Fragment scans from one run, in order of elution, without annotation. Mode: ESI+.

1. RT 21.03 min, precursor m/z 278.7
strong (>30%): 204.6 166.7 259.8 278.8
medium (5-30%): 148.9 260.8 203.8 224.4 198.6 110.9

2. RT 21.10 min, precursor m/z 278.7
strong (>30%): 204.4 166.6 149.0 278.5
medium (5-30%): 250.8 260.6 270.1 243.7 222.5 167.9

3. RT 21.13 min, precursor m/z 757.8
strong (>30%): 298.4 502.7 428.7
medium (5-30%): 358.5 266.8 758.0 444.7 415.0 723.5 344.5

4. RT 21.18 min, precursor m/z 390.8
strong (>30%): 148.8 278.6 166.6
medium (5-30%): 260.0 260.6
weak (<5%): 112.6 258.9 111.9 277.6 162.8

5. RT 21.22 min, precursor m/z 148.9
strong (>30%): 148.8
weak (<5%): 116.4 130.6 147.3 120.6 129.9 58.8 84.6 104.6 132.8

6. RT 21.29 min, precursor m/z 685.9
strong (>30%): 429.8 430.7 428.8
medium (5-30%): 358.6 685.8 355.9 354.7 360.5 359.5 428.2

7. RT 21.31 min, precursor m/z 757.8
strong (>30%): 298.4 502.7 428.7
medium (5-30%): 312.5 358.4 266.7 280.7 414.7 758.0 354.8

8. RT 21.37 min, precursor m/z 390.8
strong (>30%): 148.9 278.7 166.6
medium (5-30%): 260.4 278.0
weak (<5%): 112.7 163.0 112.0 165.9 259.1

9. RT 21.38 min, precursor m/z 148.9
strong (>30%): 148.8
medium (5-30%): 116.4 104.7
weak (<5%): 147.1 134.5

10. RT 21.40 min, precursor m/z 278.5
strong (>30%): 204.7 260.6 148.8 232.8
medium (5-30%): 278.9 166.6 243.0 146.5 246.7 218.7

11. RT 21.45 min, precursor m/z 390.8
strong (>30%): 148.9 278.6 166.7
medium (5-30%): 260.4
weak (<5%): 259.5 112.5 110.0 276.6 180.6 250.2

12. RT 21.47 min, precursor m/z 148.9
strong (>30%): 148.8
medium (5-30%): 104.8 134.6
weak (<5%): 130.6 119.6 103.2 116.3 132.5 93.8 90.6

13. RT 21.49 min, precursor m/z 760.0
strong (>30%): 503.7 298.5 502.7 299.5 504.7 428.7
medium (5-30%): 429.7 300.5 280.8 430.7

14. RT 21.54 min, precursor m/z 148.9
strong (>30%): 148.8
medium (5-30%): 134.5 130.4
weak (<5%): 116.7 120.9 115.7 72.2 104.6

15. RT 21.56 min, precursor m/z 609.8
strong (>30%): 354.7
medium (5-30%): 609.7 298.4 370.6 386.2 269.1 282.6 372.5 497.7 592.2

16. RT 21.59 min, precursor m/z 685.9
strong (>30%): 429.7 428.8 430.8
medium (5-30%): 359.5 358.4 360.4 354.9 685.9 667.7 356.7

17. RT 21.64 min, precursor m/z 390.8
strong (>30%): 148.8 278.7 166.6
medium (5-30%): 260.2
weak (<5%): 277.9 112.5 259.1 162.9 258.4

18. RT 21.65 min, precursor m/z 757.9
strong (>30%): 298.4 502.7 428.7
medium (5-30%): 358.4 414.8 282.6 312.4 354.8 757.9 297.3

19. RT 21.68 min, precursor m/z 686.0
strong (>30%): 429.8 430.8 428.8
medium (5-30%): 685.9 358.4 359.5 354.8 360.5 355.8 461.0

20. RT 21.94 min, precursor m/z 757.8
strong (>30%): 298.5 428.7 502.7
medium (5-30%): 358.4 312.5 354.8 297.5 266.7 282.2 281.1

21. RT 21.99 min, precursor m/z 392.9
strong (>30%): 279.7 148.9 278.6 261.4 149.9 260.4 167.6 166.6
medium (5-30%): 150.8 280.5

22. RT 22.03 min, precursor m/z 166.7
strong (>30%): 166.8 148.7
medium (5-30%): 120.1 134.4 120.8 106.8 149.7 122.8 138.8 93.4

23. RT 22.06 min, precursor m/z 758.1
strong (>30%): 298.4 502.7 428.7
medium (5-30%): 358.4 757.9 280.8 282.6 414.7 354.7 312.5

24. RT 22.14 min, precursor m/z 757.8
strong (>30%): 298.4 502.6 428.6 358.3
medium (5-30%): 280.8 414.7 266.7 312.4 282.5 757.5

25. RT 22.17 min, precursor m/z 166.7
strong (>30%): 166.8 148.7
medium (5-30%): 120.6 138.9 162.7
weak (<5%): 165.1 119.7 108.4 125.0 122.6

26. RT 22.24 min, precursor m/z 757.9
strong (>30%): 298.5 502.7 428.7
medium (5-30%): 358.4 280.8 312.6 266.6 757.9 414.5 297.2

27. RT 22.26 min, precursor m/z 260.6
strong (>30%): 260.8 242.3
medium (5-30%): 244.0 222.7 170.5 182.1 182.7 184.6 228.7 121.0

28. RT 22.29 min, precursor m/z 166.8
strong (>30%): 166.9 148.7
medium (5-30%): 120.9 149.8 104.8 152.5 119.9
weak (<5%): 139.0 110.7 162.7

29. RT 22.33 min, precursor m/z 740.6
strong (>30%): 733.8 582.0 724.1 405.9 740.8 723.0 591.9
medium (5-30%): 447.3 453.1 524.0

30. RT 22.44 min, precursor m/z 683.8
strong (>30%): 428.8 358.0
medium (5-30%): 683.6 354.9 358.6 428.1 372.5 459.9 340.4 298.6

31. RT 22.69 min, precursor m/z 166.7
strong (>30%): 166.8 148.6
medium (5-30%): 150.0 104.8 121.0 122.7
weak (<5%): 138.9 120.0 96.9 134.1

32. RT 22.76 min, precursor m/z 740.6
strong (>30%): 511.8 723.2 581.9 591.0 681.9 543.6 397.7 575.3 721.5
medium (5-30%): 671.0

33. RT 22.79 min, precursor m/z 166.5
strong (>30%): 148.7 166.8 119.8
medium (5-30%): 120.8 164.8 147.8 109.0
weak (<5%): 124.8

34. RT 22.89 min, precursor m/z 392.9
strong (>30%): 279.6 148.8 278.7 261.2 149.8
medium (5-30%): 260.1 166.6 167.7 280.6 258.6

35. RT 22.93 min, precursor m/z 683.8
strong (>30%): 428.7
medium (5-30%): 358.4 683.9 354.6 386.3 224.4
weak (<5%): 298.8 401.3 460.5 341.3

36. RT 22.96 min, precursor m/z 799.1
strong (>30%): 752.8 701.0 656.4 468.7 780.5 451.3

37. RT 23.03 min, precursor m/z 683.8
strong (>30%): 428.8 358.4
medium (5-30%): 354.7 683.9
weak (<5%): 298.3 372.5 666.5 357.7 428.0 238.3

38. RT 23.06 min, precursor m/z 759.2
strong (>30%): 298.4 502.7 503.7 428.7 299.4
medium (5-30%): 429.8 740.5 758.9 280.9 354.9

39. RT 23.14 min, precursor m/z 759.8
strong (>30%): 503.7 298.4 429.8 299.4 428.7 502.7 504.7
medium (5-30%): 741.6 359.3 300.5

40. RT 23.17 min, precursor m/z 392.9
strong (>30%): 279.6 148.9 278.7 261.5 149.9 166.5
medium (5-30%): 260.5 167.6 259.7 280.6

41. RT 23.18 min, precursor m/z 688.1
strong (>30%): 430.7 432.7 431.7 687.9
medium (5-30%): 358.5 356.9 429.2 360.5 362.9 669.4

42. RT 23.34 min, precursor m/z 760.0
strong (>30%): 298.4 503.7 504.7 502.7 429.8 300.5 299.5
medium (5-30%): 358.5 428.8 741.6

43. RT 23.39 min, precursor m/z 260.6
strong (>30%): 260.8 242.7
medium (5-30%): 243.5 182.7 179.0 224.9 232.9 210.7 201.1 227.7

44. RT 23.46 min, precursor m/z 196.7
strong (>30%): 196.9 178.7
medium (5-30%): 163.7 179.7 168.8 152.8 136.7 82.8
weak (<5%): 138.8 178.0

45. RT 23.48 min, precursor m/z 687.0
strong (>30%): 431.8 686.8 430.9 429.8 428.9
medium (5-30%): 356.7 360.5 361.6 372.6 359.1

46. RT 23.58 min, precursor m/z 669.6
strong (>30%): 469.1 627.1 651.1

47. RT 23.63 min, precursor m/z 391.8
strong (>30%): 278.6 148.8 260.3
medium (5-30%): 166.7 112.4 259.0
weak (<5%): 278.0 279.7 149.5 180.5

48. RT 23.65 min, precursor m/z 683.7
strong (>30%): 428.7
medium (5-30%): 358.3 372.4 683.9
weak (<5%): 294.7 444.9 284.5 280.6 426.8 354.7

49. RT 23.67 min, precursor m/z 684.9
strong (>30%): 428.8 429.7
medium (5-30%): 683.2 358.5 354.8 444.7 684.8
weak (<5%): 372.5 359.5 284.7

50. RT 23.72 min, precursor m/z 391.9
strong (>30%): 278.6 148.8 260.3 166.7
medium (5-30%): 112.6 259.2
weak (<5%): 390.2 279.6 258.4 162.8

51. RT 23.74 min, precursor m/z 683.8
strong (>30%): 428.7
medium (5-30%): 358.5 354.8 460.5 386.3 683.8 298.2
weak (<5%): 357.6 665.9 393.9

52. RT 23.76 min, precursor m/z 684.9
strong (>30%): 428.8 429.7
medium (5-30%): 358.7 684.9 354.8 666.6 285.6 357.9 359.5
weak (<5%): 446.3

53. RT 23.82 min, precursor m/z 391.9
strong (>30%): 278.6 148.8 260.3
medium (5-30%): 166.6 112.5
weak (<5%): 279.6 277.8 259.5 162.8 180.5

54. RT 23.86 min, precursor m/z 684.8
strong (>30%): 428.8 429.7
medium (5-30%): 354.8 358.5 444.5 684.7 359.4 461.1 298.6 428.1

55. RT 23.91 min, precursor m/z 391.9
strong (>30%): 278.6 148.9 260.4 166.6
medium (5-30%): 112.6 259.5
weak (<5%): 277.8 279.7 258.9 111.8

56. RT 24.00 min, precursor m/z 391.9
strong (>30%): 278.6 148.9 260.4 166.7
medium (5-30%): 259.7 277.7
weak (<5%): 112.5 258.2 279.8 256.8

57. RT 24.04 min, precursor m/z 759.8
strong (>30%): 298.4 299.5 503.7 502.6 504.7
medium (5-30%): 300.5 428.7 430.8 429.8 358.4

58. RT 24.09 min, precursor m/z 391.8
strong (>30%): 278.6 148.9 260.4
medium (5-30%): 166.7 259.2
weak (<5%): 112.5 149.7 279.7 180.6 276.9

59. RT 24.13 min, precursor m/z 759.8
strong (>30%): 298.3 503.7 502.7 299.3 428.8 429.7
medium (5-30%): 504.8 300.5 358.5 741.5

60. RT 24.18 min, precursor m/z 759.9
strong (>30%): 298.5 503.7 429.8 502.7 299.6 504.8 300.5 428.8
medium (5-30%): 281.0 358.4

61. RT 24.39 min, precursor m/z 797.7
strong (>30%): 496.2 551.1 725.4 699.8
medium (5-30%): 524.2 708.4

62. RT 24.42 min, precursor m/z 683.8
strong (>30%): 428.8
medium (5-30%): 358.5 683.6 428.2 460.5 444.4 224.8
weak (<5%): 386.3 371.0 354.8

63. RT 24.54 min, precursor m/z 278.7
strong (>30%): 204.4 148.7 166.7
medium (5-30%): 260.5
weak (<5%): 250.7 162.7 279.0 243.2 249.8 264.4

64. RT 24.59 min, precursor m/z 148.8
strong (>30%): 148.8
medium (5-30%): 116.2
weak (<5%): 134.3 72.8 105.3 129.8 116.8

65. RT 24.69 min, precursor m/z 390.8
strong (>30%): 148.8 278.6 166.6 260.4
medium (5-30%): 180.7
weak (<5%): 112.4 259.6 162.9 277.7 390.9

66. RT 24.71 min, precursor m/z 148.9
strong (>30%): 148.8
medium (5-30%): 104.9 116.6 147.1 134.3 131.5
weak (<5%): 130.6 120.8 72.8 58.7

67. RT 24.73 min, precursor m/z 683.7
strong (>30%): 428.7
medium (5-30%): 358.3 354.8 372.4 683.5 460.4 386.3
weak (<5%): 282.6 351.4 666.3

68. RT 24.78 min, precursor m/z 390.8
strong (>30%): 148.9 278.6 166.6
medium (5-30%): 260.4
weak (<5%): 162.8 112.6 180.6 277.3 278.0 259.0

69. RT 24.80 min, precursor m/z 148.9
strong (>30%): 148.8
medium (5-30%): 130.6
weak (<5%): 114.9 116.5 104.7 72.7

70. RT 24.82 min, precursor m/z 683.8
strong (>30%): 428.7
medium (5-30%): 358.2 683.8 355.0 460.3 650.7 372.6
weak (<5%): 312.6 488.6 354.4

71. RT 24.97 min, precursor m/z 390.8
strong (>30%): 148.9 278.6 166.6
medium (5-30%): 260.4 259.7
weak (<5%): 180.5 112.4 162.9 166.0

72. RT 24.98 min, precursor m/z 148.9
strong (>30%): 148.8
medium (5-30%): 116.4 134.1
weak (<5%): 72.4 85.7 122.0 132.0

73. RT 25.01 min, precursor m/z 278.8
strong (>30%): 204.5 166.7
medium (5-30%): 148.8 278.8 260.7
weak (<5%): 190.4 246.8 110.7 239.8 242.5

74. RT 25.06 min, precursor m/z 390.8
strong (>30%): 148.9 278.7 166.7
medium (5-30%): 260.6 259.8
weak (<5%): 162.9 180.6 112.4 277.7 149.7

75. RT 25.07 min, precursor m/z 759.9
strong (>30%): 298.5 503.7 504.7 429.7 299.6 428.6 502.7
medium (5-30%): 430.8 300.5 358.6

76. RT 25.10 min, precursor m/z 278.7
strong (>30%): 204.5 166.6
medium (5-30%): 279.0 260.5 148.9 222.7 192.6
weak (<5%): 209.8 246.3 148.2

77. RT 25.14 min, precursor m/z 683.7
strong (>30%): 428.7 358.4
medium (5-30%): 354.6 372.4 683.7 268.8 371.0 238.5 298.6
weak (<5%): 224.1

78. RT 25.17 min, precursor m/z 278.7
strong (>30%): 204.4
medium (5-30%): 166.5 148.8 278.8 260.6 218.6 242.7
weak (<5%): 180.8 178.9 241.5

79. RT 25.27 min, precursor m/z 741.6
strong (>30%): 643.0 713.2 641.2 553.0 703.4
medium (5-30%): 724.6

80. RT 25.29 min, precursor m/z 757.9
strong (>30%): 298.5 502.7 428.7
medium (5-30%): 358.4 312.5 414.8 266.7 757.6 297.6 280.9

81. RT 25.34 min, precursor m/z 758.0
strong (>30%): 298.5 502.7 428.7
medium (5-30%): 358.5 757.8 282.5 297.9 266.7 312.5 740.5

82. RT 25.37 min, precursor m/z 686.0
strong (>30%): 430.7 428.7 429.7
medium (5-30%): 685.9 684.2 360.5 358.3 355.7 354.8 359.5

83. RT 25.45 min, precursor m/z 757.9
strong (>30%): 298.4 502.7 428.8
medium (5-30%): 358.3 312.4 280.9 268.8 282.5 414.8 758.0

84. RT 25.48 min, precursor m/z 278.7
strong (>30%): 204.5
medium (5-30%): 166.5 148.8 279.0 260.6
weak (<5%): 163.6 245.1 202.6 83.4 222.6

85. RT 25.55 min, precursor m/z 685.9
strong (>30%): 429.8 428.8 430.8
medium (5-30%): 359.6 686.0 354.7 461.3 360.5 358.4 356.9

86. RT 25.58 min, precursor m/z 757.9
strong (>30%): 298.5 502.7 428.7
medium (5-30%): 358.4 414.6 266.9 282.5 312.4 297.6 281.0

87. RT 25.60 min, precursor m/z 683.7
strong (>30%): 428.6
medium (5-30%): 358.4 683.7 354.8 372.5 460.5 666.3 238.5
weak (<5%): 569.3 284.8

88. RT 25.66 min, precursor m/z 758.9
strong (>30%): 502.7 298.5 428.8
medium (5-30%): 299.5 429.7 503.6 358.5 740.5 280.9 282.2

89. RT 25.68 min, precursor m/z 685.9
strong (>30%): 429.7 428.7 430.7
medium (5-30%): 358.4 354.8 355.7 360.4 461.7 356.9 460.9

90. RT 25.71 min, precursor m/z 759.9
strong (>30%): 298.5 503.7 502.6 299.5 504.7
medium (5-30%): 428.7 429.7 300.5 759.8 280.9

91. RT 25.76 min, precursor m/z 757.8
strong (>30%): 298.4 502.7 428.7 358.3
medium (5-30%): 282.4 312.4 266.8 297.2 354.8 414.9

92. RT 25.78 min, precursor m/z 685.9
strong (>30%): 429.8 430.7 428.7
medium (5-30%): 360.5 358.5 685.9 356.8 354.5 359.7 461.5

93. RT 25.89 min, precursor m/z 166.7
strong (>30%): 166.8 148.7
medium (5-30%): 138.7 93.1 119.5 80.6 123.9 134.3
weak (<5%): 108.5 152.7

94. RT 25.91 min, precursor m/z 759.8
strong (>30%): 298.5 503.7 299.5 429.7 502.8 504.8 280.9 300.5 428.8
medium (5-30%): 416.6

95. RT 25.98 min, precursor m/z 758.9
strong (>30%): 298.5 502.7 428.8
medium (5-30%): 503.6 299.6 358.4 429.7 312.6 280.8 354.8

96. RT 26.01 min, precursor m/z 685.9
strong (>30%): 429.7 430.8 428.7
medium (5-30%): 685.9 461.6 358.3 360.3 354.8 448.7 683.9

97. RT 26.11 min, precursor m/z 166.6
strong (>30%): 166.8
medium (5-30%): 148.7 138.7 134.6 152.6
weak (<5%): 104.7 149.6 98.2 69.6 120.8

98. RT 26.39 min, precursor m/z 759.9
strong (>30%): 298.6 503.7 428.7 502.8 299.6 429.7 504.7
medium (5-30%): 430.8 300.4 312.6

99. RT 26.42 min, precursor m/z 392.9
strong (>30%): 279.7 148.8 261.4 149.8 278.7 260.4
medium (5-30%): 166.7 167.7 280.7 112.8

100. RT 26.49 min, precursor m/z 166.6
strong (>30%): 166.8 148.6
medium (5-30%): 152.8 119.7 134.6 110.4 147.8 96.6
weak (<5%): 122.9

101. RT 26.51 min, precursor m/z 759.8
strong (>30%): 298.5 503.7 299.5 502.7 428.7
medium (5-30%): 429.8 300.6 358.7 504.7 282.0

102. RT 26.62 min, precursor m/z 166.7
strong (>30%): 166.8 148.7
medium (5-30%): 119.9 138.8 152.6 120.7 134.6
weak (<5%): 110.7 133.5 104.6

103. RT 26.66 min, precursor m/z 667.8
strong (>30%): 658.6 539.0 668.1 603.2
medium (5-30%): 607.1

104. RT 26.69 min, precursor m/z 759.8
strong (>30%): 298.5 503.7 502.7 299.6 429.8 504.7
medium (5-30%): 428.8 312.5 300.4 282.5

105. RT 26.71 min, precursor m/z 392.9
strong (>30%): 279.7 261.4 148.9 278.7 149.9
medium (5-30%): 260.5 166.7 167.6 259.7 280.7

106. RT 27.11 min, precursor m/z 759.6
strong (>30%): 503.8 298.4 502.7 299.5 429.8
medium (5-30%): 759.8 428.9 280.8 741.6 460.5

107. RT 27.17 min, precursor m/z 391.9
strong (>30%): 278.6 148.8 260.5
medium (5-30%): 166.6 259.8
weak (<5%): 279.7 258.7 112.6 162.9 277.7

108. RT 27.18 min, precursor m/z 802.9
strong (>30%): 802.7 634.4 525.4
medium (5-30%): 757.2 413.0 416.5 786.8 535.2 689.9 767.2

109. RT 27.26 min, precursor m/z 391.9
strong (>30%): 278.7 148.8 260.4
medium (5-30%): 166.6 259.7 112.6
weak (<5%): 277.9 279.6 180.7 163.0

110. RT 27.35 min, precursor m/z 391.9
strong (>30%): 278.6 148.9 260.5
medium (5-30%): 166.7 259.8 112.6
weak (<5%): 166.0 258.7 149.9 162.8

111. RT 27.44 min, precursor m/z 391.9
strong (>30%): 278.6 260.3 148.8 166.6
medium (5-30%): 112.5
weak (<5%): 390.2 259.0 162.8 180.5 149.8

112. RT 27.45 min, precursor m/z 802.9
strong (>30%): 412.9 802.9
medium (5-30%): 716.1 676.3 767.3 689.4 690.8 416.6 492.9 500.8

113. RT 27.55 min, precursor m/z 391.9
strong (>30%): 278.6 148.9 260.3
medium (5-30%): 166.6 112.5
weak (<5%): 279.7 259.1 258.2 180.6 163.0

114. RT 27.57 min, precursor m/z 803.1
strong (>30%): 412.8
medium (5-30%): 501.8 683.3 803.1 770.4 729.2
weak (<5%): 673.1

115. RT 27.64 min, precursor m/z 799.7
strong (>30%): 661.2 781.1 498.1 549.0 391.5 429.0
medium (5-30%): 551.7 334.2

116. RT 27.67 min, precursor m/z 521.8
strong (>30%): 409.6 390.8 395.4 521.9
medium (5-30%): 313.4 300.0 508.5 504.4 296.1 300.8

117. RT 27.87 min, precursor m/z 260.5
strong (>30%): 260.9 242.7 224.5
medium (5-30%): 241.9 135.9 108.9 182.5 245.8 176.9 243.7

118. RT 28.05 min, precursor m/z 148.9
strong (>30%): 148.9
medium (5-30%): 116.6 130.7
weak (<5%): 121.9 103.3 86.0 112.4 120.8

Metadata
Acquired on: LCQ Advantage
Preparation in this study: Culture extracts fractionated into seven fractions (A-G), each run in triplicate; LC-MS/MS on an LCQ Advantage ion trap.
Run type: medium control
Treatment: untreated
Data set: Biofilm inhibitor taurolithocholic acid alters colony morphology, specialized metabolism, and virulence of Pseudomonas aeruginosa
Keywords: Bile acids, biofilms, taurolithocholic acid
Repository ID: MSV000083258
